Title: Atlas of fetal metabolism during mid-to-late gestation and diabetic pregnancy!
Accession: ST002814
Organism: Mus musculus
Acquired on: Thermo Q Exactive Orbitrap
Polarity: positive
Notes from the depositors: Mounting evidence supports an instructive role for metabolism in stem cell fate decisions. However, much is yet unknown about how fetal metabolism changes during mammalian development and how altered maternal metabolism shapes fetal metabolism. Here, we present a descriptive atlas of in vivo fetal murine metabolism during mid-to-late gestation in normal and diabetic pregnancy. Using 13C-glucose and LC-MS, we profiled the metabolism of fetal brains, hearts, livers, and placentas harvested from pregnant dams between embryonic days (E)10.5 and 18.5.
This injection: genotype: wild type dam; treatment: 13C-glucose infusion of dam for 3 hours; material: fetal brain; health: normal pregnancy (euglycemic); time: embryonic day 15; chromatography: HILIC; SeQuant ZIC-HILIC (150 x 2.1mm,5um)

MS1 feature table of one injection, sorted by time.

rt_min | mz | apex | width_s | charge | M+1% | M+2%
5.46 | 212.0842 | 1.3e5 | 69 | - | - | -
5.46 | 215.0939 | 7.4e4 | 47 | - | - | -
5.46 | 396.1075 | 6.1e4 | 16 | - | - | -
5.46 | 245.0157 | 5.9e4 | 38 | - | - | -
5.46 | 182.1021 | 4.8e4 | 22 | - | - | -
5.46 | 266.1229 | 4.0e4 | 25 | - | - | -
5.46 | 212.0773 | 3.6e4 | 35 | - | - | -
5.46 | 246.1332 | 2.8e4 | 44 | - | - | -
5.46 | 429.2445 | 2.3e4 | 35 | - | - | -
5.46 | 278.1340 | 2.2e4 | 16 | - | - | -
5.46 | 325.1599 | 2.2e4 | 28 | - | - | -
5.46 | 216.0297 | 1.8e4 | 16 | - | - | -
5.46 | 159.0650 | 1.8e4 | 19 | - | - | -
5.46 | 227.0691 | 1.7e4 | 28 | - | - | -
5.46 | 334.1599 | 1.7e4 | 19 | - | - | -
5.46 | 168.1228 | 1.4e4 | 25 | - | - | -
5.51 | 204.0864 | 1.1e5 | 38 | - | - | -
5.51 | 292.1496 | 9.3e4 | 19 | - | - | -
5.51 | 158.0446 | 7.1e4 | 22 | - | - | -
5.51 | 312.1645 | 6.6e4 | 19 | - | - | -
5.51 | 339.1754 | 5.7e4 | 25 | - | - | -
5.51 | 212.1353 | 4.9e4 | 31 | - | - | -
5.51 | 422.1039 | 4.2e4 | 19 | - | - | -
5.51 | 130.0499 | 4.1e4 | 16 | - | - | -
5.51 | 212.0505 | 3.7e4 | 41 | - | - | -
5.51 | 130.0647 | 3.1e4 | 41 | - | - | -
5.51 | 186.0759 | 2.8e4 | 38 | - | - | -
5.51 | 244.1107 | 2.3e4 | 19 | - | - | -
5.51 | 124.0969 | 2.1e4 | 63 | - | - | -
5.51 | 783.5683 | 1.6e4 | 19 | - | - | -
5.57 | 118.0825 | 2.2e5 | 22 | - | - | -
5.57 | 356.2171 | 1.5e5 | 22 | 1 | 17 | -
5.57 | 130.0694 | 1.4e5 | 25 | - | - | -
5.57 | 212.1053 | 1.1e5 | 22 | - | - | -
5.57 | 118.1027 | 1.1e5 | 19 | 1 | 13 | -
5.57 | 304.1495 | 8.5e4 | 19 | 1 | 18 | -
5.57 | 197.0531 | 4.1e4 | 22 | - | - | -
5.57 | 334.1751 | 4.1e4 | 19 | - | - | -
5.57 | 373.1710 | 3.9e4 | 16 | - | - | -
5.57 | 238.0741 | 3.5e4 | 19 | - | - | -
5.57 | 212.1081 | 3.5e4 | 16 | - | - | -
5.57 | 500.2952 | 3.3e4 | 13 | - | - | -
5.57 | 130.0753 | 2.0e4 | 13 | - | - | -
5.57 | 147.0472 | 1.6e4 | 16 | - | - | -
5.57 | 238.1279 | 1.5e4 | 25 | - | - | -
5.57 | 288.2023 | 1.5e4 | 16 | - | - | -
5.57 | 430.2539 | 1.3e4 | 16 | - | - | -
5.62 | 118.0819 | 2.2e5 | 28 | - | - | -
5.62 | 84.0813 | 1.8e5 | 19 | - | - | -
5.62 | 212.0599 | 1.5e5 | 32 | - | - | -
5.62 | 378.1320 | 8.6e4 | 28 | - | - | -
5.62 | 118.1046 | 8.3e4 | 13 | - | - | -
5.62 | 368.2170 | 7.6e4 | 22 | - | - | -
5.62 | 300.1909 | 7.3e4 | 16 | - | - | -
5.62 | 351.1751 | 6.5e4 | 19 | - | - | -
5.62 | 127.0502 | 5.3e4 | 22 | - | - | -
5.62 | 352.1699 | 4.7e4 | 13 | - | - | -
5.62 | 164.0737 | 4.4e4 | 22 | - | - | -
5.62 | 245.0762 | 4.0e4 | 22 | - | - | -
5.62 | 212.1378 | 3.6e4 | 76 | - | - | -
5.62 | 235.0920 | 3.0e4 | 19 | - | - | -
5.62 | 364.1698 | 2.9e4 | 13 | - | - | -
5.62 | 152.0374 | 2.6e4 | 19 | - | - | -
5.62 | 196.0633 | 2.5e4 | 16 | - | - | -
5.62 | 233.1492 | 1.8e4 | 16 | - | - | -
5.62 | 357.2006 | 1.4e4 | 13 | - | - | -
5.67 | 267.0581 | 1.8e5 | 25 | 1 | 12 | -
5.67 | 130.1253 | 1.4e5 | 25 | - | - | -
5.67 | 152.0565 | 1.2e5 | 22 | - | - | -
5.67 | 194.1020 | 1.2e5 | 38 | - | - | -
5.67 | 130.0909 | 9.0e4 | 22 | - | - | -
5.67 | 176.1279 | 4.1e4 | 54 | - | - | -
5.67 | 257.0736 | 3.5e4 | 25 | - | - | -
5.67 | 244.0791 | 3.4e4 | 41 | - | - | -
5.67 | 240.1085 | 3.2e4 | 19 | - | - | -
5.67 | 196.0965 | 3.1e4 | 22 | - | - | -
5.67 | 145.0968 | 2.6e4 | 16 | - | - | -
5.67 | 435.2070 | 2.5e4 | 22 | - | - | -
5.67 | 133.0792 | 1.7e4 | 19 | - | - | -
5.67 | 155.0101 | 1.7e4 | 13 | - | - | -
5.73 | 118.0513 | 2.0e5 | 13 | 1 | 7 | -
5.73 | 166.0720 | 1.9e5 | 32 | - | - | -
5.73 | 116.1429 | 3.9e4 | 19 | - | - | -
5.73 | 216.1227 | 3.8e4 | 28 | - | - | -
5.78 | 245.1489 | 1.8e5 | 19 | - | - | -
5.78 | 316.1148 | 1.6e5 | 19 | - | - | -
5.78 | 786.1614 | 8.3e4 | 22 | - | - | -
5.78 | 171.0894 | 6.3e4 | 54 | - | - | -
5.78 | 337.1595 | 4.4e4 | 34 | - | - | -
5.78 | 152.0691 | 3.7e4 | 32 | - | - | -
5.78 | 170.0676 | 3.3e4 | 19 | - | - | -
5.78 | 267.1192 | 3.3e4 | 13 | - | - | -
5.83 | 381.1792 | 7.2e4 | 22 | - | - | -
5.83 | 186.1232 | 3.7e4 | 22 | - | - | -
5.83 | 350.1547 | 2.5e4 | 16 | - | - | -
5.83 | 190.0496 | 2.2e4 | 53 | - | - | -
5.89 | 160.0965 | 1.7e5 | 32 | - | - | -
5.89 | 354.2013 | 1.6e5 | 40 | - | - | -
5.89 | 154.0262 | 9.4e4 | 22 | - | - | -
5.89 | 160.0342 | 7.7e4 | 25 | - | - | -
5.89 | 498.2794 | 7.0e4 | 28 | - | - | -
5.93 | 157.0970 | 1.1e5 | 38 | - | - | -
5.93 | 253.1153 | 1.0e5 | 19 | - | - | -
5.93 | 235.1467 | 6.2e4 | 25 | - | - | -
5.93 | 211.1049 | 5.8e4 | 19 | - | - | -
5.93 | 368.1658 | 5.4e4 | 13 | - | - | -
5.93 | 232.1309 | 3.9e4 | 28 | - | - | -
5.93 | 146.1649 | 3.5e4 | 22 | - | - | -
5.93 | 97.9917 | 3.3e4 | 60 | - | - | -
5.93 | 174.1487 | 2.9e4 | 41 | - | - | -
5.93 | 71.0730 | 2.9e4 | 22 | - | - | -
5.93 | 73.0757 | 2.3e4 | 16 | - | - | -
5.99 | 250.0503 | 2.1e5 | 47 | - | - | -
5.99 | 286.1752 | 1.1e5 | 34 | 1 | 24 | -
5.99 | 309.1468 | 1.1e5 | 34 | - | - | -
5.99 | 219.1335 | 8.4e4 | 47 | - | - | -
5.99 | 420.3180 | 3.8e4 | 292 | - | - | -
5.99 | 220.0927 | 3.8e4 | 19 | - | - | -
6.04 | 117.0595 | 1.8e5 | 28 | - | - | -
6.04 | 229.1542 | 1.5e5 | 25 | - | - | -
6.04 | 147.0438 | 1.4e5 | 22 | - | - | -
6.04 | 123.0441 | 1.1e5 | 22 | - | - | -
6.04 | 119.0491 | 9.4e4 | 19 | - | - | -
6.04 | 225.0865 | 6.9e4 | 35 | - | - | -
6.04 | 387.1421 | 6.6e4 | 13 | - | - | -
6.04 | 244.1286 | 6.1e4 | 25 | - | - | -
6.04 | 90.0918 | 3.6e4 | 180 | - | - | -
6.10 | 297.1439 | 1.4e5 | 19 | - | - | -
6.10 | 158.0921 | 1.4e5 | 25 | - | - | -
6.10 | 204.0627 | 1.3e5 | 22 | - | - | -
6.10 | 272.0792 | 9.9e4 | 28 | - | - | -
6.10 | 254.1230 | 8.9e4 | 28 | - | - | -
6.10 | 369.2122 | 6.6e4 | 28 | - | - | -
6.10 | 220.0367 | 6.4e4 | 25 | - | - | -
6.10 | 330.1681 | 6.1e4 | 37 | - | - | -
6.10 | 279.1003 | 5.8e4 | 28 | - | - | -
6.10 | 433.3300 | 4.3e4 | 299 | - | - | -
6.15 | 160.0784 | 1.9e5 | 31 | - | - | -
6.15 | 198.0887 | 1.7e5 | 22 | - | - | -
6.15 | 116.1070 | 8.5e4 | 22 | - | - | -
6.15 | 226.0446 | 8.2e4 | 31 | - | - | -
6.15 | 182.1452 | 7.7e4 | 22 | - | - | -
6.15 | 372.0822 | 7.2e4 | 18 | - | - | -
6.15 | 182.0728 | 6.4e4 | 16 | - | - | -
6.15 | 445.1635 | 6.1e4 | 28 | - | - | -
6.15 | 155.0426 | 5.8e4 | 32 | - | - | -
6.15 | 116.0441 | 5.7e4 | 41 | - | - | -
6.15 | 183.0780 | 4.6e4 | 22 | - | - | -
6.15 | 160.1048 | 4.3e4 | 22 | - | - | -
6.20 | 371.1121 | 1.1e5 | 18 | - | - | -
6.20 | 203.1023 | 5.1e4 | 35 | - | - | -
6.20 | 122.0453 | 4.9e4 | 22 | - | - | -
6.25 | 160.1393 | 1.3e5 | 13 | - | - | -
6.25 | 161.1301 | 1.1e5 | 22 | - | - | -
6.25 | 117.0767 | 1.0e5 | 13 | - | - | -
6.25 | 393.1679 | 9.7e4 | 35 | - | - | -
6.25 | 188.0348 | 9.2e4 | 19 | - | - | -
6.25 | 182.0150 | 7.9e4 | 25 | - | - | -
6.25 | 160.1189 | 6.0e4 | 19 | - | - | -
6.25 | 175.0576 | 4.6e4 | 19 | - | - | -
6.25 | 170.0329 | 3.1e4 | 66 | - | - | -
6.30 | 213.0632 | 1.0e5 | 22 | - | - | -
6.30 | 117.0772 | 7.4e4 | 10 | - | - | -
6.30 | 111.0555 | 6.3e4 | 247 | - | - | -
6.30 | 175.1326 | 5.0e4 | 26 | - | - | -
6.30 | 170.1166 | 3.5e4 | 79 | - | - | -
6.35 | 160.1103 | 2.2e5 | 22 | - | - | -
6.35 | 160.1859 | 2.2e5 | 22 | - | - | -
6.35 | 162.1252 | 1.7e5 | 26 | - | - | -
6.35 | 162.0819 | 1.2e5 | 22 | - | - | -
6.35 | 123.0404 | 7.6e4 | 107 | - | - | -
6.35 | 175.1683 | 6.5e4 | 16 | - | - | -
6.35 | 176.1045 | 6.2e4 | 22 | - | - | -
6.35 | 160.1611 | 6.2e4 | 22 | - | - | -
6.35 | 364.1162 | 4.8e4 | 22 | - | - | -
6.35 | 135.1014 | 3.4e4 | 60 | - | - | -
6.35 | 220.0812 | 2.9e4 | 23 | - | - | -
6.35 | 145.0971 | 2.9e4 | 29 | - | - | -
6.35 | 327.0076 | 2.3e4 | 41 | - | - | -
6.41 | 160.1573 | 9.3e4 | 25 | - | - | -
6.41 | 144.1016 | 8.9e4 | 26 | - | - | -
6.41 | 596.2150 | 8.8e4 | 23 | 1 | 31 | -
6.41 | 247.1285 | 8.1e4 | 22 | - | - | -
6.41 | 188.1280 | 4.2e4 | 32 | - | - | -
6.41 | 136.0617 | 4.1e4 | 57 | - | - | -
6.41 | 386.1945 | 4.0e4 | 23 | - | - | -
6.41 | 260.0736 | 3.7e4 | 20 | - | - | -
6.41 | 101.0713 | 3.4e4 | 47 | - | - | -
6.41 | 398.1296 | 3.1e4 | 20 | - | - | -
6.41 | 104.0591 | 3.1e4 | 16 | - | - | -
6.41 | 362.1202 | 2.2e4 | 16 | - | - | -
6.46 | 212.1047 | 8.8e4 | 28 | - | - | -
6.46 | 162.1290 | 5.9e4 | 13 | - | - | -
6.46 | 175.0461 | 5.7e4 | 23 | - | - | -
6.46 | 162.0761 | 5.7e4 | 48 | - | - | -
6.46 | 270.1190 | 4.9e4 | 29 | - | - | -
6.46 | 279.1180 | 4.3e4 | 16 | - | - | -
6.46 | 156.1018 | 4.2e4 | 26 | - | - | -
6.46 | 116.1435 | 3.7e4 | 20 | - | - | -
6.46 | 276.1437 | 3.5e4 | 20 | - | - | -
